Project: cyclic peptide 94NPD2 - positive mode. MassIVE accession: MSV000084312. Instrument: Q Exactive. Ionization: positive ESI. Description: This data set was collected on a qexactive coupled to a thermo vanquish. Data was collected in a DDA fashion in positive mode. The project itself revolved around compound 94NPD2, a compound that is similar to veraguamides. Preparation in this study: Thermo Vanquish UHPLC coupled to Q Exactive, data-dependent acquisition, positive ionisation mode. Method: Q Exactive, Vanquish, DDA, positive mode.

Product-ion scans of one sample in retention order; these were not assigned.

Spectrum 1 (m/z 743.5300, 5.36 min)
mass/charge	Relative intensity
125.021	18
143.014	22
157.029	10
171.045	7
242.285	11
367.265	100
368.267	27
383.258	7
399.254	23
400.258	7

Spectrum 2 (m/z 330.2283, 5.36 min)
mass/charge	Relative intensity
95.016	5
153.004	18
155.019	20
171.014	100
172.014	13
221.103	6
223.118	9
239.113	33
240.114	7
307.212	16

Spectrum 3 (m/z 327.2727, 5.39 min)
mass/charge	Relative intensity
69.070	3
77.006	39
81.070	3
83.086	3
95.016	100
95.086	3
96.015	5
97.101	3
309.260	3
327.274	18

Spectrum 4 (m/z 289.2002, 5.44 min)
mass/charge	Relative intensity
91.054	6
153.004	13
155.019	21
166.098	5
171.014	100
172.014	13
173.011	6
223.119	5
239.113	18
249.158	7

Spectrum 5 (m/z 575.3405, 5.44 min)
mass/charge	Relative intensity
59.061	10
125.021	7
188.030	11
215.053	7
243.085	5
287.110	100
288.112	23
289.108	8
301.126	16
329.158	7

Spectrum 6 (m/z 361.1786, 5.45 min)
mass/charge	Relative intensity
77.006	17
95.016	100
97.101	5
129.018	12
185.081	6
309.260	5
321.240	9
327.271	90
328.274	10
361.178	26

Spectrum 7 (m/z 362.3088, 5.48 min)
mass/charge	Relative intensity
77.006	32
81.070	4
83.086	4
89.060	4
95.016	100
96.015	6
97.101	4
321.240	9
327.271	49
328.274	16

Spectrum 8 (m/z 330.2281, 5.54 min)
mass/charge	Relative intensity
153.003	18
155.019	19
171.014	100
172.014	13
221.103	6
223.118	9
239.113	35
240.114	7
307.211	20
308.213	6

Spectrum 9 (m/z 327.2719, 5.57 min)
mass/charge	Relative intensity
77.006	29
81.070	5
83.086	3
95.016	100
95.086	3
96.015	5
97.013	3
97.101	3
309.260	3
327.274	19

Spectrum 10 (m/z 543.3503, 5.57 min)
mass/charge	Relative intensity
188.030	17
215.053	9
287.110	100
288.112	23
301.126	13
315.141	9
317.120	10
455.299	9
525.341	8
543.350	16

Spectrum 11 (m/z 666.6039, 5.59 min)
mass/charge	Relative intensity
153.004	14
155.019	21
171.014	100
172.014	11
173.011	4
391.306	11
392.308	4
407.301	3
643.588	4
644.591	3

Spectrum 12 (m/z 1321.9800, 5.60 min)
mass/charge	Relative intensity
95.010	9
211.844	6
245.938	24
246.921	10
247.932	100
250.912	11
268.922	6
321.930	9
366.898	6
466.315	6

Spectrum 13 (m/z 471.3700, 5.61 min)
mass/charge	Relative intensity
69.070	4
83.086	4
153.003	13
155.019	14
171.014	100
172.014	10
173.010	4
221.102	6
239.113	29
240.114	4

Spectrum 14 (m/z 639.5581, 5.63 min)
mass/charge	Relative intensity
69.070	6
83.086	5
97.101	4
153.003	12
155.019	19
171.014	100
172.014	9
173.011	3
407.301	13
639.556	17

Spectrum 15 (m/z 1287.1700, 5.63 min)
mass/charge	Relative intensity
153.003	12
155.019	20
171.014	100
172.014	13
173.010	5
214.986	5
229.002	13
391.306	13
643.588	14
644.591	10

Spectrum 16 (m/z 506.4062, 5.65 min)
mass/charge	Relative intensity
123.024	18
153.003	13
155.019	11
171.014	100
172.014	12
221.102	7
239.113	49
240.114	9
471.369	28
472.371	13

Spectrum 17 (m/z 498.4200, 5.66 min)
mass/charge	Relative intensity
153.003	15
155.019	21
171.014	100
172.014	12
173.010	4
223.118	4
239.113	16
391.306	6
475.400	12
476.403	5

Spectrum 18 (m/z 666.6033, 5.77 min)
mass/charge	Relative intensity
153.004	12
155.019	20
171.014	100
172.014	11
173.011	3
391.306	17
392.308	6
407.301	5
643.588	7
644.591	5

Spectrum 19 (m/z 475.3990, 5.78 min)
mass/charge	Relative intensity
74.097	6
153.004	13
155.019	19
171.014	100
172.014	24
173.011	26
239.113	16
240.115	9
283.263	11
475.397	13

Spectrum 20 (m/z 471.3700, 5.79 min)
mass/charge	Relative intensity
69.069	3
83.085	4
153.004	13
155.019	15
171.014	100
172.014	9
173.010	4
221.103	6
239.113	32
240.114	5

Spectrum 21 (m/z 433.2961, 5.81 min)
mass/charge	Relative intensity
213.007	30
214.986	39
229.002	100
230.002	21
232.997	20
247.012	32
267.090	16
281.106	16
309.278	15
433.293	42

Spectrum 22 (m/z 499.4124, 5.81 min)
mass/charge	Relative intensity
153.003	14
155.019	21
171.014	100
172.014	23
173.010	14
239.113	15
240.114	6
391.306	5
475.400	7
476.402	9

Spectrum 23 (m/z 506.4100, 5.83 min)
mass/charge	Relative intensity
153.003	13
155.019	12
171.014	100
172.014	11
173.010	5
221.102	5
239.113	41
240.114	8
471.369	23
472.371	11

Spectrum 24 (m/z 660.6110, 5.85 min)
mass/charge	Relative intensity
153.003	12
155.019	19
171.014	100
172.014	12
193.086	5
249.149	6
391.306	15
392.308	5
643.588	16
644.590	10

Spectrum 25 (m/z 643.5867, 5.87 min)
mass/charge	Relative intensity
73.029	5
89.060	6
153.004	11
155.019	19
171.014	100
172.014	12
173.010	7
229.002	8
391.306	12
643.589	5

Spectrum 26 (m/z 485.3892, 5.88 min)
mass/charge	Relative intensity
95.086	5
153.003	10
155.019	14
167.019	14
169.035	15
171.014	71
185.030	88
186.030	11
239.113	15
485.387	100

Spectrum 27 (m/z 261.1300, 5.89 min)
mass/charge	Relative intensity
153.003	12
155.019	18
171.014	100
172.014	7
194.030	2
221.103	3
239.113	28
240.115	3
261.131	80

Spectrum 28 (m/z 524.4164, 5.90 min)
mass/charge	Relative intensity
57.070	5
71.086	4
153.003	13
155.019	11
171.014	100
172.014	11
173.010	4
239.113	21
240.114	5
407.301	3

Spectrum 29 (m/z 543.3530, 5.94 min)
mass/charge	Relative intensity
160.133	13
171.014	13
188.030	12
215.053	9
287.110	100
288.112	22
289.109	7
299.110	6
317.120	10
455.299	8

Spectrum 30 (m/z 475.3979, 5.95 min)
mass/charge	Relative intensity
153.004	13
155.019	18
171.014	100
172.014	23
173.010	23
229.001	7
239.113	17
240.115	7
241.111	6
475.397	10

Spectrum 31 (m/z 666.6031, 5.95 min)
mass/charge	Relative intensity
59.050	4
87.044	4
153.003	13
155.019	22
171.014	100
172.014	11
391.306	12
392.308	4
643.588	5
644.591	4

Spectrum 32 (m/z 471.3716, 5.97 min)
mass/charge	Relative intensity
69.070	3
83.086	4
153.003	13
155.019	15
171.014	100
172.014	8
221.103	6
239.113	31
240.115	5
471.369	8

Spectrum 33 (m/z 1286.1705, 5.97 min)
mass/charge	Relative intensity
153.003	12
155.019	19
171.014	100
172.014	8
214.986	6
229.002	15
391.306	16
392.308	4
643.587	20
644.591	9

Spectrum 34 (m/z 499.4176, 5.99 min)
mass/charge	Relative intensity
153.003	15
155.019	21
171.014	100
172.014	22
173.010	14
239.113	14
240.114	5
391.306	5
475.400	8
476.402	8

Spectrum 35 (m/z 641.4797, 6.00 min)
mass/charge	Relative intensity
73.029	7
153.003	12
155.019	18
171.014	100
172.014	12
173.010	9
229.002	8
389.290	6
407.301	9
641.480	26

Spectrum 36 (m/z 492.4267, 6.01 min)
mass/charge	Relative intensity
153.003	14
155.019	19
171.014	100
172.014	12
223.118	7
239.113	28
391.306	11
475.400	57
476.402	27
477.401	8

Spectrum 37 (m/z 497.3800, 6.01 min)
mass/charge	Relative intensity
153.004	16
155.019	21
171.014	100
172.014	7
223.118	4
239.113	17
391.306	7
475.400	13
476.402	3
497.382	8

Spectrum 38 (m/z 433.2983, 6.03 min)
mass/charge	Relative intensity
197.012	16
213.007	26
214.986	39
229.002	100
230.002	19
232.997	20
247.012	29
267.090	16
281.105	17
433.298	43

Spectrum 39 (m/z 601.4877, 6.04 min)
mass/charge	Relative intensity
197.012	17
198.991	11
213.007	26
214.986	43
229.002	100
230.001	17
232.997	19
247.012	31
267.090	9
601.490	40

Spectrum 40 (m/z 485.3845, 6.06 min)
mass/charge	Relative intensity
153.003	5
155.019	10
167.019	15
169.035	16
171.014	46
185.030	89
186.030	11
221.103	4
239.113	7
485.386	100

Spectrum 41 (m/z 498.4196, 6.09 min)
mass/charge	Relative intensity
87.044	5
153.003	14
155.019	20
171.014	100
172.014	12
173.010	4
239.113	16
391.306	6
475.400	11
476.402	5

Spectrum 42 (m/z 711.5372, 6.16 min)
mass/charge	Relative intensity
171.014	10
188.030	26
201.037	11
215.053	13
291.229	12
455.299	100
456.301	37
469.324	10
693.520	18
711.533	84

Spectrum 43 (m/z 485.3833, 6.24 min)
mass/charge	Relative intensity
153.003	7
155.019	12
167.019	16
169.035	18
171.014	48
172.014	5
185.030	100
186.030	13
239.113	5
485.385	96

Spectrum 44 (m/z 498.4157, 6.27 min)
mass/charge	Relative intensity
87.044	5
153.004	14
155.019	21
171.014	100
172.014	12
223.118	4
239.113	15
391.306	6
475.400	11
476.403	5

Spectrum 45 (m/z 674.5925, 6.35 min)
mass/charge	Relative intensity
69.070	4
153.004	11
155.019	14
171.014	100
172.014	12
173.011	5
407.301	18
408.304	7
639.557	10
640.560	6

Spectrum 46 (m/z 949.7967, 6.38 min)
mass/charge	Relative intensity
153.004	13
155.019	19
171.014	100
172.014	9
229.002	10
239.113	20
391.306	8
475.400	58
476.403	21
477.400	6

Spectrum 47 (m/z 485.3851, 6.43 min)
mass/charge	Relative intensity
153.004	4
155.019	7
167.019	13
169.035	13
171.014	34
183.051	3
185.030	83
186.030	11
187.026	4
485.385	100

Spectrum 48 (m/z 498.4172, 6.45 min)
mass/charge	Relative intensity
87.044	5
153.004	14
155.019	20
171.014	100
172.014	12
173.011	4
239.113	15
391.306	6
475.400	11
476.403	5

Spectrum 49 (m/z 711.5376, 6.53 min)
mass/charge	Relative intensity
188.030	19
215.053	13
291.229	14
455.299	100
456.301	38
457.301	11
483.334	10
693.527	15
694.528	9
711.534	44

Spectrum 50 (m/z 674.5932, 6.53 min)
mass/charge	Relative intensity
153.004	11
155.019	14
171.014	100
172.014	11
407.301	22
408.303	8
431.209	6
432.210	5
639.558	11
640.561	7

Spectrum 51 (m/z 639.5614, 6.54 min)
mass/charge	Relative intensity
59.050	4
83.086	3
153.004	11
155.019	16
171.014	100
172.014	10
173.011	4
407.301	13
408.303	4
639.559	5

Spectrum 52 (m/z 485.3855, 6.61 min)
mass/charge	Relative intensity
153.004	6
155.019	9
167.019	14
169.035	17
171.014	39
172.014	4
185.030	100
186.030	13
187.026	4
485.385	96

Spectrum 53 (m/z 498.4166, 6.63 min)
mass/charge	Relative intensity
87.044	6
153.004	13
155.019	20
171.014	100
172.014	11
223.119	4
239.113	17
391.306	6
475.400	13
476.403	6

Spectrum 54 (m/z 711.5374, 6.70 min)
mass/charge	Relative intensity
125.021	10
188.030	22
215.053	15
291.230	15
455.299	100
456.301	39
457.300	11
511.366	10
693.522	12
711.535	33

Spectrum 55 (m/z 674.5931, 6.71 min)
mass/charge	Relative intensity
83.086	4
153.004	12
155.019	14
171.014	100
172.014	12
173.010	5
407.301	21
408.303	7
639.556	10
640.560	6

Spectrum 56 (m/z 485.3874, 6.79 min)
mass/charge	Relative intensity
153.004	6
155.019	11
167.019	14
169.035	17
171.014	42
172.014	5
185.030	100
186.030	14
187.026	4
485.385	77

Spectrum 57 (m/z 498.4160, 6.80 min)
mass/charge	Relative intensity
87.044	7
153.004	14
155.019	20
171.014	100
172.014	11
223.119	4
239.113	16
391.306	6
475.400	12
476.403	6

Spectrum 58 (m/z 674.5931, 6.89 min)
mass/charge	Relative intensity
153.004	12
155.019	15
171.014	100
172.014	11
173.010	4
227.176	5
407.301	21
408.304	8
639.558	12
640.559	8

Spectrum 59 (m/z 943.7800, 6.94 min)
mass/charge	Relative intensity
59.050	11
87.044	2
287.175	10
469.379	100
470.382	26
471.382	3
497.381	6
498.382	3
499.391	15

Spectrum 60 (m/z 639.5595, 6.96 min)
mass/charge	Relative intensity
59.050	6
69.070	3
83.086	4
153.003	13
155.019	17
171.014	100
172.014	10
407.301	13
408.302	4
639.560	4

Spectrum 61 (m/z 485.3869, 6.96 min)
mass/charge	Relative intensity
153.004	5
155.019	7
167.019	12
169.035	13
171.014	38
172.014	4
185.030	87
186.030	10
187.026	4
485.385	100

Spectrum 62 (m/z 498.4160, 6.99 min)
mass/charge	Relative intensity
87.044	11
153.004	14
155.019	20
171.014	100
172.014	11
173.010	4
239.113	17
391.306	7
475.400	12
476.403	6

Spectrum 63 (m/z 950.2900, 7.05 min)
mass/charge	Relative intensity
91.058	58
155.020	23
167.056	25
171.014	100
285.010	21
299.061	28
355.070	53
359.029	30
475.400	37
490.390	21

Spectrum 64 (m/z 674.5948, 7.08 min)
mass/charge	Relative intensity
153.004	12
155.019	13
171.014	100
172.014	11
173.010	5
405.286	4
407.301	21
408.303	8
639.557	11
640.560	8

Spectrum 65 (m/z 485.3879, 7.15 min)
mass/charge	Relative intensity
153.004	7
155.019	11
167.019	15
169.035	17
171.014	49
172.014	6
185.030	100
186.030	13
187.027	4
485.385	97

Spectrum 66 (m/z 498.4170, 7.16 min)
mass/charge	Relative intensity
59.050	5
87.044	22
153.003	13
155.019	18
171.014	100
172.014	12
239.113	18
391.306	7
475.400	13
476.403	6

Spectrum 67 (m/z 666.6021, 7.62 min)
mass/charge	Relative intensity
87.044	6
153.004	12
155.019	20
171.014	100
172.014	11
391.306	15
392.308	5
407.300	5
643.590	7
644.589	5

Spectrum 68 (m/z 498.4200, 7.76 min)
mass/charge	Relative intensity
153.004	14
155.019	20
171.014	100
172.014	11
173.010	3
223.119	5
239.113	17
391.306	7
475.400	12
476.402	7

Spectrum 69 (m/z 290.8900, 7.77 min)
mass/charge	Relative intensity
211.882	42
228.877	33
229.893	100
246.885	27
257.887	36
267.870	67
268.872	30
285.882	47
286.883	30
287.882	30

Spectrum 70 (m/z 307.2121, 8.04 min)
mass/charge	Relative intensity
153.003	17
155.019	19
171.014	100
172.014	15
223.118	14
239.113	42
244.888	10
267.871	13
285.880	14
307.211	23

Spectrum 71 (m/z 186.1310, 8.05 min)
mass/charge	Relative intensity
79.021	51
93.037	52
95.016	31
115.954	45
119.975	41
132.957	46
133.965	54
162.968	56
163.115	100
164.983	32

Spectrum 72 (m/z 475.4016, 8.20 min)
mass/charge	Relative intensity
74.097	5
99.109	6
128.877	6
155.019	11
171.014	100
239.114	14
243.087	6
419.977	7
475.400	13

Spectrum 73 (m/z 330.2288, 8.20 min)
mass/charge	Relative intensity
98.984	19
155.020	26
171.014	86
223.064	100
225.043	50
239.113	34
267.871	20
285.883	16
299.061	27
307.210	18

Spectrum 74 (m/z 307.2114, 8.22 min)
mass/charge	Relative intensity
59.050	7
90.977	7
153.003	14
155.019	16
171.014	100
172.014	13
239.113	45
240.114	9
267.871	9
307.212	29

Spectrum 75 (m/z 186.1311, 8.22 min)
mass/charge	Relative intensity
61.011	19
79.021	48
93.037	47
95.016	29
115.954	16
132.957	17
133.965	20
145.104	20
162.968	20
163.115	100

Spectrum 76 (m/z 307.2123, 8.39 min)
mass/charge	Relative intensity
59.050	6
153.003	15
155.019	15
171.014	100
172.014	13
221.102	4
223.119	9
239.113	41
240.115	9
307.212	30

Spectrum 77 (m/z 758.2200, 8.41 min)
mass/charge	Relative intensity
73.047	21
91.058	66
149.045	17
167.055	55
225.044	23
239.095	29
299.061	100
300.062	23
355.072	20
359.029	33

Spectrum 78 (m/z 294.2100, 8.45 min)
mass/charge	Relative intensity
57.070	35
161.096	27
165.055	8
179.107	8
203.107	31
221.118	100
222.121	6
244.887	26
254.911	59
272.921	44

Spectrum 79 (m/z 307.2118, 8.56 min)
mass/charge	Relative intensity
57.070	3
153.004	12
155.019	17
171.014	100
172.014	13
221.103	7
223.118	10
239.113	42
240.114	7
307.213	21

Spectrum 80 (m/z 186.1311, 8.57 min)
mass/charge	Relative intensity
61.011	23
75.026	16
79.021	50
93.037	50
95.016	32
107.052	13
145.104	22
163.115	100
163.941	12
164.117	13

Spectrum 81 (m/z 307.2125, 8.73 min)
mass/charge	Relative intensity
153.004	18
155.020	14
171.014	100
172.015	10
220.906	4
221.103	4
223.117	5
239.113	37
240.115	9
307.213	24

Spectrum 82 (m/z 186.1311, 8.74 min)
mass/charge	Relative intensity
61.011	20
75.026	15
79.021	48
93.037	49
95.016	30
107.052	13
145.104	20
163.115	100
163.941	12
164.117	11

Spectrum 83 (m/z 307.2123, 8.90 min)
mass/charge	Relative intensity
153.004	14
155.020	19
171.014	100
172.014	11
220.907	4
221.103	4
223.119	13
239.113	41
240.115	12
307.212	26

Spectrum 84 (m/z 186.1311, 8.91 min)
mass/charge	Relative intensity
61.011	21
75.026	15
79.021	49
93.037	49
95.016	28
107.052	11
145.105	22
163.115	100
163.941	12
164.118	13
